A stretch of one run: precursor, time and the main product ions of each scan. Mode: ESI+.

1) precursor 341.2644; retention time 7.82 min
80.9473	96
99.1157	65
219.2733	59
225.9977	36
237.8923	13
240.2386	67
254.9443	56
269.1869	42
324.0853	47
339.2504	55
341.2674	100

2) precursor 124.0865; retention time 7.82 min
105.9572	38
124.0874	100

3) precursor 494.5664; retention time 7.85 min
82.9630	15
132.9865	8
141.0040	6
195.1262	12
219.1205	12
243.1492	13
257.9625	14
265.1740	17
270.3201	9
293.8134	18
312.0072	14
343.0253	8
401.3091	10
419.8009	4
422.7550	10
431.7747	8
444.4657	7
464.0053	12
475.3534	9
477.3796	15
479.3740	9
480.4642	11
489.1573	9
491.6754	5
492.1031	10
492.3666	11
494.5652	100

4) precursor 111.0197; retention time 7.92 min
89.0105	72
97.0094	87
106.0146	100

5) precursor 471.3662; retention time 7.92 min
80.9510	13
83.0917	12
170.1109	8
175.0993	9
208.9190	7
236.0412	8
287.1658	8
315.9880	7
325.2714	10
375.3476	7
431.2587	8
444.0888	10
447.2532	5
466.1578	2
468.9174	8
469.3824	16
469.8305	12
471.3676	100

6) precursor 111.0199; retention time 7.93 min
79.0148	70
101.0110	66
106.0146	78
111.0224	100

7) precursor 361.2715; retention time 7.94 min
86.9074	4
90.9756	32
107.0714	57
151.0149	13
151.0941	100
163.0740	77
177.9758	32
191.0298	36
197.2230	28
226.9494	26
249.7184	8
283.1175	22
287.1659	32
288.8866	38
295.0860	30
301.1028	33
302.2111	38
302.8232	30
344.8358	36
347.3284	34
359.2251	30
361.2764	64

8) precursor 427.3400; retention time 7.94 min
96.9214	8
181.0522	6
184.8895	6
217.0187	8
217.1388	11
222.1104	11
222.9481	1
226.9464	4
240.1240	10
244.8542	13
244.8946	5
245.7758	8
286.2368	11
302.2180	8
327.7213	9
345.0868	6
365.8339	5
378.9265	6
412.3924	6
425.2821	7
425.3672	9
425.7937	8
427.3434	100

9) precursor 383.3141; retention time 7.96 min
80.9491	9
161.0433	11
184.8867	7
246.0344	10
297.2480	11
317.1869	4
323.9961	7
325.2692	7
337.0609	4
360.7185	4
372.1000	11
381.3177	8
381.3798	5
383.3131	100

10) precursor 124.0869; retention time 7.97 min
123.0531	15
123.8638	49
124.0364	39
124.0863	100

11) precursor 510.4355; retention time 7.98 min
90.0658	21
133.0860	40
134.0823	10
157.0843	10
162.9028	14
177.1149	11
178.1162	9
189.0127	10
195.1206	14
211.2585	14
220.1368	9
277.2208	12
283.1763	25
299.2987	16
341.0728	12
343.3235	11
361.2660	9
374.8082	12
404.9131	10
415.1822	12
426.7946	9
446.1813	9
490.4241	10
493.4082	100
494.4038	18
495.4019	24
498.7001	11
510.4322	41

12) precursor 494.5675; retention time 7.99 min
80.9437	24
89.0560	20
133.0865	25
177.1231	19
184.8893	16
198.8622	15
211.1747	16
216.9130	16
239.1451	24
242.2849	18
265.1156	20
267.1393	23
270.8726	14
281.9042	19
283.1775	20
310.8353	14
362.7070	22
365.7688	18
371.2030	27
373.2165	22
374.7159	27
425.0715	15
460.1036	14
479.3925	16
491.1155	15
491.9088	19
492.3675	15
494.5653	100

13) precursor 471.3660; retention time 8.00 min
133.0875	4
134.0893	4
135.1041	3
143.9965	3
216.0269	3
235.8671	3
279.0080	2
300.8061	2
340.2035	3
342.8745	3
351.2033	4
376.2300	3
380.7008	3
404.8455	2
406.1505	2
406.3789	4
427.1483	2
427.2263	3
428.2378	3
431.1801	4
441.6580	5
442.2473	3
452.4900	4
456.4611	3
466.1834	2
468.3794	2
468.7581	3
471.3649	100

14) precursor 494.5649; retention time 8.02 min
101.0210	8
125.8430	11
133.0875	9
155.1024	14
179.1286	11
188.1011	12
211.0449	10
225.1440	7
225.1917	11
242.2820	6
243.1461	12
270.3202	13
283.1737	12
290.1583	8
305.1904	6
307.0513	7
320.8086	8
361.1378	13
365.2371	7
379.2283	9
404.2377	8
449.3745	7
467.7858	6
478.4054	11
479.3799	7
486.3431	10
492.3591	6
494.5643	100

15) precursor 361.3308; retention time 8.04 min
87.0446	25
107.0714	57
133.0818	42
149.0814	18
151.0981	100
162.9030	12
163.0731	41
163.0934	44
190.9062	40
204.0798	29
214.0563	23
250.0924	32
322.2168	28
326.1397	48
332.2933	31
339.2303	28
340.2183	19
340.2550	25
345.2974	32
357.2309	30
359.2213	26
361.3283	67

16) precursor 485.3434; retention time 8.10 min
83.0808	9
97.0975	7
185.7744	1
187.0256	10
222.9361	9
274.1249	3
279.1573	10
280.0383	5
291.8199	10
291.8708	5
302.7711	5
313.0510	2
315.2956	7
328.2287	6
351.1212	7
362.8133	3
400.9110	7
402.7361	6
426.2981	4
449.2649	7
463.9968	9
464.7765	5
468.7794	7
476.6936	4
479.2318	4
480.2986	6
480.7126	3
485.3424	100

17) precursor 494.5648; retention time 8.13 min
89.0611	16
109.1051	6
179.1233	13
186.9413	13
189.0538	12
270.3201	13
284.8091	7
293.9872	12
297.2377	5
328.0595	9
329.9418	6
330.8271	8
379.0308	9
381.2993	20
381.3266	7
446.2908	13
455.2047	6
475.4055	13
477.1582	6
478.5576	12
479.3842	14
489.5355	9
492.3590	9
494.5670	100

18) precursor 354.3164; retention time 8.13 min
107.0487	34
115.1184	43
117.0483	40
127.1062	41
162.9029	27
176.9720	19
199.1456	46
216.9190	37
259.0813	42
275.2583	31
292.8567	40
313.3536	30
314.3028	33
329.2875	36
330.8705	19
331.3061	49
332.3039	57
334.3111	18
349.3206	34
350.3245	37
354.3178	100

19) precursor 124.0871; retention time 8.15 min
123.0927	27
124.0385	21
124.0861	100
124.1094	32
124.1293	23

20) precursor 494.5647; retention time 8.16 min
80.9491	11
111.1180	11
203.0668	9
206.9636	13
242.8493	12
254.8237	12
270.3264	14
327.2998	8
341.1608	9
376.8468	9
404.7930	7
491.2166	6
492.4070	7
494.5651	100

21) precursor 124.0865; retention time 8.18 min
115.1843	4
124.0863	100

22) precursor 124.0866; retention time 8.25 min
121.9705	3
124.0873	100

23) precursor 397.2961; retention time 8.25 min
130.9950	68
155.0083	57
172.9907	43
176.9879	67
207.1727	43
217.0391	63
217.0625	25
280.1481	45
284.8158	51
302.0279	42
323.7565	43
323.8423	81
333.8278	18
334.8056	53
354.2910	78
354.9537	41
367.7946	44
372.9288	24
373.2053	34
379.3057	48
397.2983	100

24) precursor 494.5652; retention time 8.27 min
80.9471	9
171.0145	7
173.0771	9
199.0027	4
221.1145	10
226.9495	7
238.9457	7
240.9720	5
252.8762	9
253.9586	8
288.9610	10
290.8226	8
297.2312	10
319.2974	7
327.2430	5
343.2908	7
392.7890	6
427.1486	4
443.7205	10
448.8146	4
451.7549	2
479.3977	7
494.5635	100

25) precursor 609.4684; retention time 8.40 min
218.8971	6
227.1921	5
239.1546	5
268.8091	5
279.8389	7
280.9074	4
283.2614	5
284.2593	5
295.1407	3
295.2363	6
296.1080	4
351.7550	6
439.8011	5
460.6972	4
463.7488	3
470.8050	6
495.7043	4
504.6809	4
524.6957	3
526.7195	4
529.3279	3
548.2837	4
558.5912	4
565.6517	4
572.7042	5
606.8873	6
607.4095	9
609.4706	100

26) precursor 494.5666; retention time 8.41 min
89.0537	8
146.0915	9
158.9663	7
168.0378	6
178.1138	7
178.9665	6
210.1161	6
239.1577	7
242.8581	6
257.2576	6
273.1616	9
284.8200	9
320.8658	6
323.8962	6
325.9926	6
327.1925	7
335.8251	6
349.6925	7
350.9799	7
362.7265	11
376.7741	9
389.2274	8
404.6977	8
435.7249	6
449.3842	8
458.3065	7
459.8228	6
494.5658	100

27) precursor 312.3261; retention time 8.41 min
107.9661	43
127.1421	17
135.0441	72
161.0989	44
162.0997	51
177.0515	56
180.9185	50
293.1733	60
312.3280	100

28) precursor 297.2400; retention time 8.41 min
80.9456	15
150.9539	17
162.9056	13
170.8066	11
184.8951	15
233.9081	14
239.2346	9
256.9133	15
295.2260	21
297.2402	100

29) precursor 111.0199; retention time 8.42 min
97.0074	35
97.0270	100
100.9870	18

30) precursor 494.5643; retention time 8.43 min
89.0611	8
97.1034	8
115.1098	6
127.1487	8
133.0805	7
189.0783	8
195.1206	9
203.0669	7
207.1554	8
208.8929	6
239.1479	6
246.8238	9
280.8371	7
287.2094	7
315.7474	8
324.8052	7
334.0201	10
343.3235	6
357.8922	7
379.8206	7
392.3512	6
428.1964	6
433.7264	6
449.3927	8
451.0277	6
477.4837	7
492.3896	8
494.5652	100

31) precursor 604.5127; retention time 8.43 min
133.0820	20
140.0777	17
184.8920	21
185.8854	18
217.0858	13
227.2003	43
228.2008	19
255.2347	100
279.3433	17
283.2653	15
284.2656	15
309.2671	19
311.2806	14
351.0652	20
351.9187	16
352.8218	16
369.2216	20
373.7468	23
377.2909	11
404.8252	13
415.3402	12
467.3685	12
523.6345	15
586.8240	12
587.4840	15
588.4873	15
601.4042	27
601.4675	17

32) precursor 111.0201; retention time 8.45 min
85.9463	100
88.0024	78
96.9174	37
97.1190	33
98.0063	77
101.0709	53
109.0656	32

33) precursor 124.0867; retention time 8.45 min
123.0896	19
123.9589	16
124.0338	15
124.0866	100

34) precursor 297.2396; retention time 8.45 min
90.9764	27
107.9680	19
177.1492	19
184.8893	23
186.1457	8
196.9772	17
220.1575	18
223.1409	13
233.8988	16
237.0255	11
237.2184	16
251.0205	13
257.2541	25
295.1745	25
297.2418	100

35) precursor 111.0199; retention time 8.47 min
87.0019	41
88.0043	79
88.9149	14
89.0105	54
93.9596	23
96.9918	41
97.0086	100
99.0070	46
100.0104	39
101.0070	39
106.0153	86
107.0138	43
108.8644	22
109.0195	98
111.0182	33

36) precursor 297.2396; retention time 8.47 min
83.0862	27
97.1034	37
158.9612	16
184.8855	20
215.8896	28
216.1204	21
227.9627	10
228.8941	20
233.9140	18
238.9608	7
239.2387	24
242.0005	23
248.8896	24
249.9194	11
252.8749	22
269.9215	22
274.1973	34
297.2422	100

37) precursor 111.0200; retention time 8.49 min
88.0024	32
96.8900	25
97.0074	100
98.0066	52
98.9695	25
99.0169	41
99.8634	9
100.0085	44
100.9571	35
106.0137	45
107.0138	44
109.0184	29

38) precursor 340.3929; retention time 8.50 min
185.0462	18
216.9220	12
229.0415	15
233.8989	10
278.9582	18
299.1087	11
305.2009	9
316.1399	9
337.9814	10
338.3361	25
340.3925	100

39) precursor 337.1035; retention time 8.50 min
107.0817	32
151.0983	44
162.9080	19
190.0172	30
199.0026	28
208.9075	46
208.9879	21
218.8764	22
253.1796	35
256.9196	28
257.2734	27
279.1641	26
294.9152	36
335.2205	28
337.1043	100

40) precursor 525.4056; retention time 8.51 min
85.1007	33
184.8892	42
240.8422	46
254.1453	39
265.1579	48
274.9320	36
297.8928	36
301.9691	50
324.9560	33
352.9976	47
361.1794	34
377.3530	29
381.3256	43
403.2351	29
443.2722	29
461.0000	35
487.1063	44
487.2336	32
502.1382	30
505.4044	33
506.4016	39
506.5358	40
510.4088	35
522.5892	36
522.6255	61
523.0210	54
523.5895	29
525.4073	100

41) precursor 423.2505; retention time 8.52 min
107.0673	33
156.9824	36
159.9981	33
167.0343	29
173.0169	35
177.0042	31
185.0112	33
189.0030	52
193.0464	35
198.0111	39
210.0873	35
211.0710	35
223.0906	27
239.1546	27
293.0031	27
300.1377	36
320.8658	32
333.1963	27
350.7975	36
359.2111	54
375.2216	28
377.2275	29
378.2419	35
382.2169	42
384.1571	27
384.1922	32
400.2270	100
402.2234	30

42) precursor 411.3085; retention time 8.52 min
155.2040	25
183.1366	40
266.8213	23
279.2273	62
280.9074	60
288.0762	83
312.3060	43
333.8353	43
341.2385	50
347.2617	25
350.1759	62
351.1923	47
366.8156	65
395.3936	52
409.2013	13
409.3300	34
411.3092	100

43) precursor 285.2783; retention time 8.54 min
90.9737	41
133.9765	39
139.1101	19
210.8803	57
220.8613	44
224.0000	12
232.8633	33
233.9019	47
238.9270	45
261.8984	37
262.0239	28
263.8904	21
267.2760	60
280.9006	42
285.2747	100

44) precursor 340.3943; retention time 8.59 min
201.0186	16
210.8776	20
253.8698	13
273.1386	2
277.8836	13
279.1942	16
297.2072	16
298.3062	42
300.3134	16
318.1368	15
340.3919	100

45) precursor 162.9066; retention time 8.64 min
114.9819	22
117.9641	44
117.9964	32
119.0093	58
162.9028	100

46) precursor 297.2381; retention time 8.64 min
90.9755	26
93.0675	9
117.0891	36
118.9637	10
124.9435	3
125.1436	30
184.8851	22
202.8771	32
233.8966	43
235.8944	17
250.9354	26
251.9140	24
256.2697	31
297.2414	100

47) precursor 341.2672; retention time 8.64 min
158.9611	12
198.1312	10
199.8671	4
200.8632	10
200.9365	4
203.0584	23
203.9063	23
206.8922	19
237.1265	12
237.9721	16
253.8726	12
281.1803	15
305.0999	9
322.2128	27
339.3018	14
341.2655	100

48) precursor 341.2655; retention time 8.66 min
80.9438	35
97.0995	31
203.0529	23
217.9274	24
230.0536	24
241.9913	9
272.8067	21
301.1510	22
304.3090	26
305.2530	24
322.3130	35
337.7768	27
339.3477	39
341.2639	100

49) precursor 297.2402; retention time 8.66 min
184.8912	38
188.9609	20
197.1867	29
257.2415	19
273.8650	21
295.2908	18
297.2394	100

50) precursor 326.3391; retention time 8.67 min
107.0817	53
109.1051	64
155.1841	31
158.9286	31
158.9612	34
163.9042	44
186.8924	26
192.1855	12
193.8759	31
200.1090	28
208.9161	13
210.8861	35
215.8867	51
233.8954	55
244.8821	12
247.8871	19
251.9128	41
254.8684	55
256.9005	37
261.9022	39
272.9610	42
279.9100	47
280.8140	52
281.8977	42
287.3174	20
308.9003	35
324.3255	33
326.3428	100

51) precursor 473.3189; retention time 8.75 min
136.0717	12
153.0076	25
154.0816	18
158.9663	24
164.9034	15
171.0170	16
184.8895	23
196.9858	22
249.0716	26
250.0641	18
305.1252	28
306.1309	19
343.1654	18
344.7803	16
354.8826	15
359.7867	17
361.2006	82
362.2088	38
391.7808	15
411.0088	18
417.2514	53
417.7710	18
418.2580	15
419.2657	19
447.9556	14
467.7559	21
471.3387	17
473.3254	100

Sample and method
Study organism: Homo sapiens
Mass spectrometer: maXis
Study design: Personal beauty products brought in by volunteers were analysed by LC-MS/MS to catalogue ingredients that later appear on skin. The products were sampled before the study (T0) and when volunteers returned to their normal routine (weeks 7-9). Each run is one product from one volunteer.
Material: personal beauty product
Method: UPLC-Q-TOF maXis positive mode
Project: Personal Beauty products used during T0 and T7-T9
